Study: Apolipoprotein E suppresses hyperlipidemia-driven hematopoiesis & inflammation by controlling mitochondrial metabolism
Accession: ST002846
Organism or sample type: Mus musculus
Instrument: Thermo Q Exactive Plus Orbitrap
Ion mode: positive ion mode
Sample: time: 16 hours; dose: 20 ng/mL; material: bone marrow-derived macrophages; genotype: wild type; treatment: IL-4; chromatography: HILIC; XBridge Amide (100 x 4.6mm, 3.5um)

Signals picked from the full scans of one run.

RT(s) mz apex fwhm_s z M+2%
931 324.1583 2.2e5 77 - -
931 189.0578 9.7e4 24 - -
931 370.2083 7.8e4 27 - -
935 180.9784 1.1e5 143 - -
936 123.0554 1.7e6 7 - -
942 123.0553 1.8e6 14 - -
943 247.0040 1.0e5 134 - -
954 206.1519 3.2e5 26 2 -
957 505.9752 2.9e5 14 - -
957 521.9484 1.3e5 14 - -
957 501.0184 1.2e5 14 - -
959 705.0289 1.2e5 10 3 -
964 123.0553 1.7e6 40 - -
964 298.1872 9.2e4 26 - -
971 310.1872 8.4e4 24 - -
976 545.9808 2.7e5 14 - -
976 561.9545 1.5e5 12 - -
976 541.0249 1.4e5 14 - -
976 562.9932 8.6e4 14 - -
997 325.1604 1.1e6 19 1 -
997 347.1423 8.1e4 21 - -
998 123.0553 1.4e6 69 - -
1028 823.5921 9.2e4 10 3 -
1042 487.2132 1.4e5 17 1 -
1052 330.0977 1.6e5 52 - -
1052 303.0868 1.1e5 52 - -
1052 287.0921 8.9e4 50 - -
1052 344.1133 8.8e4 59 - -
1052 301.0712 7.3e4 38 - -
1059 709.9330 7.6e5 9 - -
1059 710.0756 6.8e5 9 - -
1059 710.3621 3.3e5 10 - -
1059 710.5052 1.3e5 9 - -
1059 715.3525 9.8e4 7 - -
1059 834.2445 9.1e4 9 3 -
1061 828.0873 1.1e6 9 1 -
1061 827.9200 9.2e5 10 3 -
1061 828.4212 8.5e5 9 - -
1061 710.2190 4.9e5 10 - -
1061 709.7894 4.8e5 9 - -
1061 827.7530 3.4e5 9 1 -
1061 709.6460 1.9e5 9 1 -
1061 834.4120 1.2e5 9 3 -
1061 831.7504 9.0e4 9 - -
1083 74.0965 7.9e5 327 - -
